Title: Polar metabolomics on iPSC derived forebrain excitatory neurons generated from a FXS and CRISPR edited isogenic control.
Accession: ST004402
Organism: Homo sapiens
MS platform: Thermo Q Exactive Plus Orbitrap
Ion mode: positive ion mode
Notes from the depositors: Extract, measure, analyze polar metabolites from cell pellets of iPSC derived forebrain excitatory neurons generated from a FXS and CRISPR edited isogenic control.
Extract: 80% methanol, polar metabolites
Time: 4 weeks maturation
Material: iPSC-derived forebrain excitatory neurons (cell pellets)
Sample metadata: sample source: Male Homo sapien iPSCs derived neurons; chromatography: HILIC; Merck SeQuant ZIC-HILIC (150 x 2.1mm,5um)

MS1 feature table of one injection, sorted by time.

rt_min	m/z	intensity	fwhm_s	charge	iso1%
5.93	132.088	2.6e5	13	-	-
5.93	132.117	2.0e5	7	-	-
5.93	235.075	1.7e5	13	-	-
5.95	388.156	3.6e5	13	-	-
5.95	327.206	3.5e5	11	-	-
5.95	74.061	2.1e5	58	-	-
5.95	120.066	1.9e5	21	-	-
5.95	760.584	1.7e5	19	-	-
5.95	164.093	8.4e4	33	-	-
5.95	151.058	8.0e4	11	-	-
5.98	759.266	3.7e5	16	-	-
5.98	710.274	2.9e5	10	-	-
5.98	155.118	2.2e5	32	-	-
5.98	280.139	2.1e5	19	-	-
5.98	262.128	1.8e5	9	-	-
5.98	158.118	1.4e5	30	-	-
5.98	740.283	9.9e4	7	-	-
5.98	142.065	9.8e4	14	-	-
5.98	192.175	6.3e4	22	-	-
6.00	521.169	2.9e5	16	-	-
6.00	102.055	2.6e5	17	-	-
6.00	279.059	2.2e5	33	-	-
6.00	159.076	1.4e5	11	-	-
6.00	241.154	1.3e5	56	-	-
6.00	223.075	1.2e5	20	-	-
6.00	153.102	1.1e5	32	-	-
6.00	210.113	1.0e5	43	-	-
6.00	656.210	1.0e5	10	-	-
6.00	110.060	6.6e4	36	-	-
6.02	190.107	4.0e5	55	-	-
6.02	302.114	2.3e5	39	-	-
6.02	189.087	1.5e5	13	-	-
6.02	141.066	1.5e5	49	-	-
6.02	213.123	1.4e5	55	-	-
6.02	678.192	1.2e5	7	-	-
6.02	117.057	1.1e5	13	-	-
6.02	114.055	1.0e5	39	-	-
6.02	735.572	8.3e4	9	-	-
6.02	106.049	7.0e4	7	-	-
6.02	117.066	6.7e4	42	-	-
6.02	104.037	5.5e4	16	-	-
6.02	169.142	4.3e4	12	-	-
6.05	170.060	2.8e5	16	-	-
6.05	214.099	1.7e5	14	-	-
6.05	130.050	1.6e5	17	-	-
6.05	143.073	1.4e5	11	-	-
6.05	205.087	1.3e5	16	-	-
6.05	543.150	1.3e5	11	-	-
6.05	189.067	1.1e5	17	-	-
6.05	108.081	6.2e4	7	-	-
6.05	259.190	5.9e4	45	-	-
6.05	191.093	5.3e4	12	-	-
6.05	180.138	5.3e4	30	-	-
6.05	409.187	4.6e4	6	-	-
6.07	144.066	2.6e5	20	-	-
6.07	227.079	2.4e5	10	-	-
6.07	186.076	2.2e5	14	-	-
6.07	188.080	2.1e5	13	-	-
6.07	188.062	1.9e5	9	-	-
6.07	158.154	1.7e5	62	-	-
6.07	198.080	1.6e5	9	-	-
6.07	494.158	1.4e5	10	-	-
6.07	212.085	1.3e5	43	-	-
6.07	166.107	1.2e5	14	-	-
6.07	232.040	1.0e5	32	-	-
6.07	255.101	9.2e4	19	-	-
6.07	84.045	9.2e4	26	-	-
6.07	116.107	7.9e4	26	-	-
6.07	168.113	6.6e4	45	-	-
6.07	204.066	6.2e4	32	-	-
6.07	216.124	4.5e4	14	-	-
6.10	249.061	3.7e5	12	1	12
6.10	201.087	3.0e5	16	-	-
6.10	130.065	2.0e5	23	-	-
6.10	119.086	9.9e4	46	-	-
6.10	221.092	8.3e4	10	-	-
6.10	139.098	7.2e4	35	-	-
6.10	762.598	5.8e4	13	-	-
6.10	211.069	5.8e4	9	-	-
6.12	212.087	1.2e5	9	-	-
6.12	128.082	8.2e4	46	-	-
6.12	100.051	5.4e4	38	-	-
6.12	183.149	5.1e4	29	-	-
6.12	496.089	4.6e4	16	-	-
6.12	149.096	4.2e4	14	-	-
6.12	154.134	4.1e4	26	-	-
6.14	125.071	4.9e5	22	1	8
6.14	107.061	4.5e5	16	-	-
6.14	111.092	3.9e5	59	-	-
6.14	440.094	3.8e5	19	1	16
6.14	157.076	2.2e5	17	-	-
6.14	137.082	1.7e5	53	-	-
6.14	182.085	1.6e5	19	-	-
6.14	126.066	1.6e5	52	-	-
6.14	143.082	1.5e5	48	-	-
6.14	216.066	1.2e5	30	-	-
6.14	169.097	8.4e4	39	-	-
6.14	175.098	8.3e4	39	-	-
6.14	229.097	7.0e4	16	-	-
6.14	143.118	6.6e4	27	-	-
